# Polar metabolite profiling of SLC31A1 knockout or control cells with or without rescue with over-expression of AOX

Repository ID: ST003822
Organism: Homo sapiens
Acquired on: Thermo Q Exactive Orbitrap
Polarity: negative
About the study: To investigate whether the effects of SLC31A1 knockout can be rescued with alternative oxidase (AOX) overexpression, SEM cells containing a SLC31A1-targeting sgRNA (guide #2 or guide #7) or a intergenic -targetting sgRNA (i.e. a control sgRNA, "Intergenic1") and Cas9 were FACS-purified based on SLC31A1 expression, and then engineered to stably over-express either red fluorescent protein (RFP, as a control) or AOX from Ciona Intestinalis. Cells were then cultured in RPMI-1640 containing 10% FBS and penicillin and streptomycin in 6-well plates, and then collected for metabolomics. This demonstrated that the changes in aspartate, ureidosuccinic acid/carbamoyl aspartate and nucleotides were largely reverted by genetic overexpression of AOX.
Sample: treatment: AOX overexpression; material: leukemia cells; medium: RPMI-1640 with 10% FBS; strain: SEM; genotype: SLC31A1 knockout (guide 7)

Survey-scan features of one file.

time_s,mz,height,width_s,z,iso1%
476,317.994,1.1e5,6,-,-
476,273.061,9.6e4,4,-,-
477,229.997,1.2e5,7,-,-
477,320.998,1.6e6,10,-,-
477,71.014,1.5e6,9,-,-
477,313.024,1.3e6,7,1,10
477,310.067,8.8e5,6,-,-
477,316.991,7.2e5,9,-,-
477,189.041,4.4e5,10,-,-
477,343.035,3.0e5,6,-,-
477,295.013,2.7e5,6,1,12
477,459.046,2.6e5,9,1,15
477,391.002,1.8e5,7,1,14
477,247.027,1.3e5,4,-,-
477,387.057,1.3e5,4,-,-
477,375.058,1.3e5,7,-,-
478,321.047,8.4e5,27,-,-
478,431.051,1.5e5,7,-,-
479,226.013,8.7e5,27,1,2
479,197.808,5.0e5,13,-,-
479,350.976,4.0e5,4,-,-
479,403.556,2.4e5,7,-,-
479,229.959,1.5e5,7,-,-
479,294.084,1.4e5,4,-,-
479,436.082,1.3e5,4,-,-
479,285.038,1.2e5,3,-,-
480,273.073,4.4e5,16,-,-
480,311.063,1.6e6,10,-,-
480,177.041,1.5e6,19,-,-
480,73.029,2.2e5,6,-,-
480,327.048,2.1e5,6,-,-
480,365.073,1.7e5,6,-,-
480,326.073,1.2e5,9,-,-
482,351.094,3.5e5,9,-,-
482,228.000,3.2e5,7,-,-
482,200.020,3.1e5,15,-,-
482,343.052,3.1e5,11,-,-
482,449.075,2.7e5,9,-,-
482,248.974,2.4e5,43,-,-
482,374.082,1.9e5,9,-,-
482,437.073,1.8e5,4,-,-
482,315.057,1.8e5,7,-,-
482,284.054,1.7e5,4,-,-
482,497.024,1.6e5,4,-,-
482,391.065,1.6e5,6,-,-
482,241.036,1.4e5,4,-,-
483,118.051,1.1e6,21,-,-
483,214.997,9.9e5,13,-,-
483,149.045,9.9e5,10,-,-
483,210.983,6.2e5,27,-,-
483,83.014,5.2e5,19,-,-
483,158.994,4.3e5,9,-,-
483,361.078,3.5e5,19,-,-
483,196.986,3.4e5,7,-,-
483,437.106,3.3e5,9,-,-
483,377.035,2.1e5,4,-,-
483,230.067,2.1e5,10,-,-
483,359.025,1.7e5,4,-,-
483,483.112,1.7e5,6,-,-
483,423.006,1.7e5,3,-,-
483,404.044,1.7e5,9,-,-
483,441.035,1.5e5,6,-,-
483,342.045,1.4e5,3,-,-
483,339.058,1.4e5,3,-,-
483,343.068,1.3e5,4,-,-
483,353.090,1.2e5,4,-,-
485,134.989,5.7e5,16,-,-
485,395.064,4.0e5,8,-,-
485,192.040,3.6e5,18,-,-
485,375.999,2.7e5,10,-,-
485,331.029,2.4e5,21,-,-
485,124.988,2.3e5,6,-,-
485,193.024,2.2e5,12,-,-
485,317.051,1.8e5,4,-,-
485,237.062,1.7e5,4,-,-
485,461.075,1.6e5,4,-,-
485,325.042,1.4e5,4,-,-
485,293.087,1.3e5,4,-,-
485,244.986,1.2e5,4,-,-
486,362.042,9.5e5,6,-,-
486,288.041,5.2e5,7,-,-
486,390.036,4.2e5,6,-,-
486,365.054,1.5e6,9,1,18
486,336.058,1.3e6,13,-,-
486,154.015,9.6e5,64,-,-
486,323.043,9.4e5,16,-,-
486,345.028,7.3e5,6,-,-
486,140.983,6.2e5,19,-,-
486,285.025,4.5e5,8,1,6
486,371.047,4.2e5,9,1,5
486,228.010,4.0e5,12,-,-
486,292.087,3.6e5,12,-,-
486,405.067,3.5e5,27,-,-
486,364.058,3.5e5,10,-,-
486,379.070,3.3e5,6,-,-
486,469.030,3.2e5,4,-,-
486,379.033,3.1e5,9,-,-
486,358.040,3.0e5,9,-,-
486,293.041,2.5e5,6,-,-
486,305.033,2.3e5,6,-,-
486,325.079,2.1e5,4,-,-
486,369.004,2.0e5,9,-,-
486,222.992,1.8e5,17,-,-
486,409.045,1.8e5,4,-,-
486,401.056,1.5e5,4,-,-
486,405.029,1.5e5,4,-,-
486,321.064,1.5e5,6,-,-
486,318.035,1.4e5,4,-,-
486,295.013,1.3e5,4,-,-
486,327.048,1.2e5,4,-,-
486,308.982,1.1e5,4,-,-
488,130.023,9.0e5,15,-,-
488,235.046,7.0e5,18,-,-
488,88.988,5.4e5,19,-,-
488,112.986,5.0e5,51,-,-
488,218.031,4.0e5,22,-,-
488,334.059,3.8e5,21,-,-
488,323.080,3.8e5,6,-,-
488,86.001,3.4e5,13,-,-
488,305.016,3.1e5,12,-,-
488,144.002,3.0e5,7,-,-
488,348.057,2.9e5,27,-,-
488,316.036,2.3e5,12,-,-
488,506.981,2.2e5,6,-,-
488,319.067,2.2e5,6,-,-
488,86.025,1.8e5,34,-,-
488,344.031,1.8e5,4,-,-
488,349.059,1.6e5,18,-,-
488,255.063,1.5e5,4,-,-
488,312.066,1.4e5,13,-,-
488,378.037,1.3e5,4,-,-
488,353.009,1.3e5,4,-,-
488,350.056,1.3e5,4,-,-
488,329.052,1.2e5,4,-,-
488,346.032,1.2e5,4,-,-
488,357.031,1.1e5,6,-,-
488,401.084,1.1e5,4,-,-
489,160.025,1.5e6,18,-,-
489,373.079,8.4e5,21,-,-
489,317.033,7.3e5,16,-,-
489,182.010,5.1e5,100,-,-
489,299.022,2.2e5,9,-,-
489,276.988,1.6e5,4,-,-
489,258.985,1.6e5,4,-,-
489,406.071,1.2e5,7,-,-
489,324.083,1.1e5,3,-,-
489,438.088,9.9e4,4,-,-
491,100.040,6.7e5,18,-,-
491,320.063,3.9e5,43,-,-
491,135.056,2.7e5,34,-,-
491,166.015,2.2e5,9,-,-
491,245.078,2.1e5,10,-,-
491,403.062,1.9e5,15,-,-
491,419.085,1.8e5,4,-,-
491,84.009,1.6e5,13,-,-
491,276.073,1.5e5,21,-,-
491,515.089,1.2e5,22,-,-
491,290.087,9.7e4,3,-,-
491,324.047,9.6e4,7,-,-
491,453.090,9.2e4,4,-,-
491,397.100,9.0e4,4,-,-
491,286.057,8.7e4,4,-,-
491,273.042,7.6e4,4,-,-
492,139.985,1.4e6,16,-,-
492,155.000,1.1e6,16,-,-
492,257.031,2.4e5,4,-,-
492,228.000,2.1e5,13,-,-
492,393.068,2.0e5,4,-,-
492,322.048,1.9e5,25,-,-
492,546.958,1.7e5,4,-,-
492,469.083,1.6e5,4,-,-
492,333.063,1.6e5,9,-,-
492,382.064,1.5e5,4,-,-
492,421.080,1.5e5,4,-,-
492,321.083,1.4e5,21,-,-
492,247.995,1.4e5,4,-,-
492,326.073,1.2e5,5,-,-
492,390.049,1.2e5,6,-,-
492,304.039,1.1e5,6,-,-
492,433.062,1.0e5,9,-,-
492,404.089,9.8e4,4,-,-
492,317.065,9.6e4,4,-,-
492,465.101,9.2e4,4,-,-
492,275.013,9.0e4,4,-,-
493,363.094,2.3e5,32,-,-
494,305.052,1.2e6,15,-,-
494,253.057,3.9e5,15,-,-
494,206.031,3.6e5,27,-,-
494,172.025,3.3e5,15,-,-
494,175.044,2.8e5,15,-,-
494,133.014,2.6e5,34,-,-
494,319.067,2.5e5,5,-,-
494,369.013,2.4e5,15,-,-
494,291.052,1.9e5,7,-,-
494,199.025,1.7e5,14,-,-
494,350.042,1.7e5,12,-,-
494,333.027,1.5e5,4,-,-
494,405.085,1.5e5,4,-,-
494,361.058,1.3e5,10,-,-
494,318.036,1.3e5,4,-,-
